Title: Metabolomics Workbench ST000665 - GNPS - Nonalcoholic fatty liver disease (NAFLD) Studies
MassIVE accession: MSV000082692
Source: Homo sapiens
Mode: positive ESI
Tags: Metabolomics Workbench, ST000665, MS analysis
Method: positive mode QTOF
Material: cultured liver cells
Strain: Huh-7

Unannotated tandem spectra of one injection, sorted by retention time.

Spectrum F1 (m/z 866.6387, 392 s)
Peak m/z	int
866.6347	20
808.5839	100
806.4860	3
767.5399	15
681.5768	2
626.5213	11
625.5178	2
184.0732	12

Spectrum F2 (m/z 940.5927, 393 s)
Peak m/z	int
940.5981	25
746.5698	100
184.0732	11

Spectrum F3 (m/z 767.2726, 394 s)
Peak m/z	int
758.5685	2
626.5195	100
625.5175	36
624.5167	2
340.2933	11
339.2895	14

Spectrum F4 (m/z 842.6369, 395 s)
Peak m/z	int
842.6339	16
784.5822	100
184.0731	13

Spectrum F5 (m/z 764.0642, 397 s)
Peak m/z	int
764.0601	6
759.5686	9
758.5896	4
758.5589	5
747.5604	3
746.5668	9
743.5357	5
721.4747	12
623.4999	38
601.5195	8
579.5346	100
578.5239	5
185.0752	3
184.0732	13

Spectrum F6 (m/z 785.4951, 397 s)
Peak m/z	int
783.0713	15
185.0765	39
184.9628	2
184.0736	100
125.0004	8
86.0978	3

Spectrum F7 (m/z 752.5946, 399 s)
Peak m/z	int
752.5972	100
746.5600	5
742.5314	2
735.5672	3
709.4723	4
693.4460	2
611.5041	14
601.5184	2
589.5215	2
567.5356	2
563.4988	2
481.3435	2
309.2792	29
184.0735	6

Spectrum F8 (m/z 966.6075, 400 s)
Peak m/z	int
966.6124	28
772.5834	100
184.0730	10

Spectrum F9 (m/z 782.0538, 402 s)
Peak m/z	int
782.0565	6
774.5875	6
773.5881	14
772.5799	7
761.6021	6
760.5801	10
757.5613	10
756.5392	6
736.5783	19
735.5732	43
734.5717	29
640.5367	14
185.0768	5
184.0736	100

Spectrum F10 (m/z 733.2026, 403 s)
Peak m/z	int
592.5279	5
591.5244	4
590.5236	2
589.5137	2
185.0760	16
184.0736	100
124.9991	3

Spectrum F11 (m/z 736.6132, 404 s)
Peak m/z	int
734.2131	10
186.0778	28
185.0763	55
184.0735	100
125.0002	6
86.0974	3

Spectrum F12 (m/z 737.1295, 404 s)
Peak m/z	int
186.0780	18
185.0765	34
184.0736	100
124.9997	4

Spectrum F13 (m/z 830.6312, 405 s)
Peak m/z	int
830.6337	24
772.5812	100
743.5465	3
645.5776	6
602.5208	2
184.0730	17

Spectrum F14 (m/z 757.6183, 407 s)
Peak m/z	int
757.6178	100
739.6068	2
737.5795	1
736.5737	4
735.5692	5
734.5682	2
698.4818	5
616.5298	11
615.5247	2
614.5240	2
574.4905	3
552.5120	1
185.0761	1
184.0735	43

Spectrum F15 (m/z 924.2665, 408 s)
Peak m/z	int
924.2620	100
889.2390	13
810.5963	4
519.1346	3
503.1143	3
445.1180	14
429.0903	21
371.1014	26
355.0698	28
341.0177	7
297.0830	2
281.0522	5
266.9986	4
184.0738	3

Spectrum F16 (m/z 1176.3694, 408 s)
Peak m/z	int
1176.3523	50
832.5808	51
810.5985	45
808.5753	10
806.5696	12
798.5939	16
786.5864	10
784.5793	35
783.5739	19
782.5679	86
761.5884	20
760.5851	100
723.4916	7
184.0736	22

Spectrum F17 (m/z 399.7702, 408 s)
Peak m/z	int
399.7711	20
339.2223	11
339.2135	3
322.2111	4
321.2111	100
320.2198	3
313.2135	2
295.1932	36
163.0164	7
162.9531	4
125.0001	6
86.0968	4
71.0773	2

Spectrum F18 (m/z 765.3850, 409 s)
Peak m/z	int
763.0997	16
762.6055	8
761.5865	13
760.6011	9
760.5693	16
722.4731	9
624.5045	51
580.5396	100
579.5296	19
188.0818	6
187.0842	24
186.0779	70
185.0775	57
184.0740	99

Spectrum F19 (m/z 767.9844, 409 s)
Peak m/z	int
760.5889	6
758.5703	6
734.5673	6
627.5343	100
626.5237	10
339.2874	2
184.0742	5

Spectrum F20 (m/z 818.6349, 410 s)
Peak m/z	int
818.6353	15
760.5840	100
677.5516	5
184.0742	15

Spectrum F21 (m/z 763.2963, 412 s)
Peak m/z	int
761.5899	2
761.1473	4
760.5859	7
748.5868	7
187.0813	3
186.0781	26
185.0768	39
184.0738	100
124.9999	4

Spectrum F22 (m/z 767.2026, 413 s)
Peak m/z	int
760.6012	3
748.5774	2
730.5344	2
627.5481	4
626.5225	100
625.5221	25
624.5182	2
340.2935	3
339.2904	4
184.0725	7

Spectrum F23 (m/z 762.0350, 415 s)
Peak m/z	int
759.1417	4
185.0774	23
184.0743	100
125.0010	5
86.0984	3

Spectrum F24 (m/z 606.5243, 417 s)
Peak m/z	int
589.4778	34
571.4702	42
363.2907	8
339.2911	5
337.2735	19
335.2588	22
311.2585	100
309.2437	14
289.2537	4
285.2423	6
283.2264	39
261.2218	10
243.2129	6
121.1026	3

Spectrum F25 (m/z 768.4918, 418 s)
Peak m/z	int
766.0859	2
629.1759	4
627.5316	100
625.5255	3
341.3057	9
339.2899	17
332.2958	3

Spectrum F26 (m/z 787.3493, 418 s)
Peak m/z	int
785.0801	14
604.5355	2
523.3582	4
522.3545	3
505.3484	2
504.3437	2
185.0760	29
184.9633	6
184.8506	2
184.0733	100
125.0003	9
86.0979	4

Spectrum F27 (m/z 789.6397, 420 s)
Peak m/z	int
787.5995	3
787.0787	6
786.5967	3
775.6002	2
774.6046	2
187.0813	4
186.0785	32
185.0770	44
184.0743	100
125.0006	3

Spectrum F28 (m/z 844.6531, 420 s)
Peak m/z	int
844.6522	14
786.5984	100
184.0742	13

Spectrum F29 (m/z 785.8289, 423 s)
Peak m/z	int
768.5521	4
627.5325	3
185.0774	8
184.0744	100
125.0009	3

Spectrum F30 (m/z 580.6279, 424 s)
Peak m/z	int
563.4699	25
545.4590	84
517.4615	46
507.3902	9
313.2725	69
311.2582	100
309.2441	46
307.2484	4
298.2828	5
281.2481	5
237.2246	4
235.2041	5
233.1920	17
215.1772	4

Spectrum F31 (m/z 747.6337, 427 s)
Peak m/z	int
606.5438	100
605.5389	20
604.5350	24
195.0342	6
185.0757	4
184.0727	46

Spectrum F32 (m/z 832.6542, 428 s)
Peak m/z	int
832.6525	15
774.6001	100
773.5116	6
745.5622	2
691.5734	2
649.5178	5
604.5408	2
184.0724	15

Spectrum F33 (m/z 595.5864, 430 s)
Peak m/z	int
595.5859	100
593.6820	1
578.4898	1
560.4763	7
537.5360	19
340.2933	6
339.2905	4
326.2781	3
325.2746	3
299.3073	2
285.2450	2
282.2798	5
281.2957	3
59.0637	49

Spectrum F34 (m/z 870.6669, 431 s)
Peak m/z	int
870.6580	30
812.6138	100
729.5863	2
685.6057	4
630.5492	2
184.0733	11

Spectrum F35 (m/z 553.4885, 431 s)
Peak m/z	int
535.5262	100
534.5245	3
533.8123	3
517.5170	32
505.5179	10
283.2833	20
282.2797	19
271.2823	3
270.2799	3
265.2726	94
264.2692	93
253.2726	12
252.2696	13

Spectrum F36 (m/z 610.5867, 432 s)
Peak m/z	int
593.5032	25
575.4950	100
537.5333	22
341.2971	4
340.2924	6
339.2809	24
338.2780	30
337.2744	15
313.2646	27
312.2620	46
311.2579	26
310.2463	3
282.2799	4
59.0627	16

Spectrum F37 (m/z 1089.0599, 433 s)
Peak m/z	int
1089.0626	24
552.5353	12
537.5341	100
534.5244	32
516.5137	2
299.3053	4
282.2793	4
281.2957	4
264.2687	3

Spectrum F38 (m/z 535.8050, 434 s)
Peak m/z	int
533.8077	2
517.5152	22
505.5197	5
283.2845	12
282.2784	11
270.2801	2
265.2721	100
264.2687	89
253.2719	8
252.2698	8

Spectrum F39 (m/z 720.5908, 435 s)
Peak m/z	int
720.5853	100
605.5491	1
579.5339	14
184.0736	32

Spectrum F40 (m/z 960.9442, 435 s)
Peak m/z	int
960.9389	40
766.5657	2
537.5348	85
424.4146	100
382.4030	6
338.3802	7
299.3094	4
282.2793	3
281.2958	4

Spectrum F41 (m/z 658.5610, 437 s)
Peak m/z	int
641.5137	100
623.5026	46
413.3071	7
387.2898	42
361.2734	25
359.2595	9
339.2893	48
337.2750	100
313.2542	10
311.2583	40
287.2373	16
285.2413	23
269.2265	10
203.1805	8

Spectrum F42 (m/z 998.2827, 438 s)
Peak m/z	int
998.2829	100
963.2485	14
741.2000	2
725.1655	1
519.1402	2
503.1057	5
445.1193	14
429.0884	16
371.1005	21
355.0709	20
341.0171	5
297.0786	2
281.0523	6
266.9948	3

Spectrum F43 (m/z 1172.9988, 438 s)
Peak m/z	int
1172.9971	15
620.5225	4
608.5238	100
591.4993	11
582.5081	42
573.4869	29
547.4714	12
537.5344	3
339.2889	10
337.2740	12
313.2746	17
311.2592	25
309.2433	4

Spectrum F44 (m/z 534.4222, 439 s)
Peak m/z	int
534.4216	32
517.4193	15
516.5135	10
340.3950	47
331.2136	3
282.2791	9
264.2696	56
252.2676	5
250.2530	4
195.0360	100
145.0135	2
143.0178	2
134.9800	2
116.9688	12

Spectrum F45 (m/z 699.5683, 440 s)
Peak m/z	int
699.5635	100
697.3665	1
697.2975	2
682.6246	4
682.6080	1
682.5791	5
639.4473	10
579.5425	2
579.4241	5
400.3468	2
295.1974	2
59.0631	25

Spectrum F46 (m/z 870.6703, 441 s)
Peak m/z	int
870.6685	17
812.6143	100
184.0739	11

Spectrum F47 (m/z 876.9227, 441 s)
Peak m/z	int
876.9203	100
603.5301	6
577.5207	14
537.5361	11
340.3946	99

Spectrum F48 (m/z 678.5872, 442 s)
Peak m/z	int
661.5444	5
643.5306	61
537.5222	3
381.2920	2
339.2903	100
309.2807	10
305.2486	4
287.2370	3
184.0736	3
100.1133	13
88.0773	5

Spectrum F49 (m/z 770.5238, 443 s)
Peak m/z	int
768.0975	2
631.5755	2
631.1940	5
630.9808	2
630.6050	2
629.5469	100
627.5350	3
395.3163	2
363.2905	2
341.3052	20
332.2956	4
271.2427	3
205.1956	2

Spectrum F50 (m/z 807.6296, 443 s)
Peak m/z	int
807.6282	100
762.5981	1
749.5895	4
748.5606	17
720.5546	9
629.5495	6
624.5692	11
624.5002	1
613.4816	11
579.5333	14
341.3060	2
332.2948	1
217.0191	2
184.0720	3

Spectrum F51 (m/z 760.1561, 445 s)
Peak m/z	int
618.5469	2
579.5361	3
184.0740	100
125.0009	3

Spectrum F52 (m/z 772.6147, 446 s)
Peak m/z	int
631.5546	100
630.5532	19
629.5486	12
343.3122	4
342.3092	8
341.3052	5

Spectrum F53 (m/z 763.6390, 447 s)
Peak m/z	int
761.1523	8
185.0764	31
184.0738	100
125.0000	4

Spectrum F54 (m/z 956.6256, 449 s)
Peak m/z	int
956.6275	27
788.6135	3
762.5978	100
340.3936	4
184.0730	11

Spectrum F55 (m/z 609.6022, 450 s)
Peak m/z	int
592.5013	14
574.4901	100
340.2937	96
339.2907	77
338.2782	4
337.2747	3
314.2766	13
313.2752	10
312.2629	5
311.2594	5
310.2471	14
309.2439	14
286.2471	6
285.2429	7

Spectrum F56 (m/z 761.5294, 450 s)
Peak m/z	int
605.5468	3
195.0365	26
185.0769	9
184.0741	100
125.0006	2

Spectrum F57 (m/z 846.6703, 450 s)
Peak m/z	int
846.6657	16
788.6140	100
705.5795	4
184.0739	13

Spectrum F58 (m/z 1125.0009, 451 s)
Peak m/z	int
1124.9958	15
584.5230	100
567.4965	13
559.5235	3
558.5096	29
549.4862	54
541.4799	6
523.4726	43
339.2888	10
313.2733	26
311.2596	12
285.2424	18

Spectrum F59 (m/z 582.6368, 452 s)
Peak m/z	int
580.6938	8
547.4711	100
537.5384	92
339.2952	17
339.2791	7
313.2749	61
311.2596	96
309.2428	11
299.3020	14
283.2262	9
282.2812	35
281.2936	11
270.2489	9
237.2266	7

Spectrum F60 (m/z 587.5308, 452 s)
Peak m/z	int
587.5325	46
570.5079	9
552.4976	100
550.4910	7
341.2948	11
340.2942	7
316.2814	15
315.2803	28
314.2760	30
313.2679	26
312.2618	14
311.2595	6
287.2491	8
286.2468	8
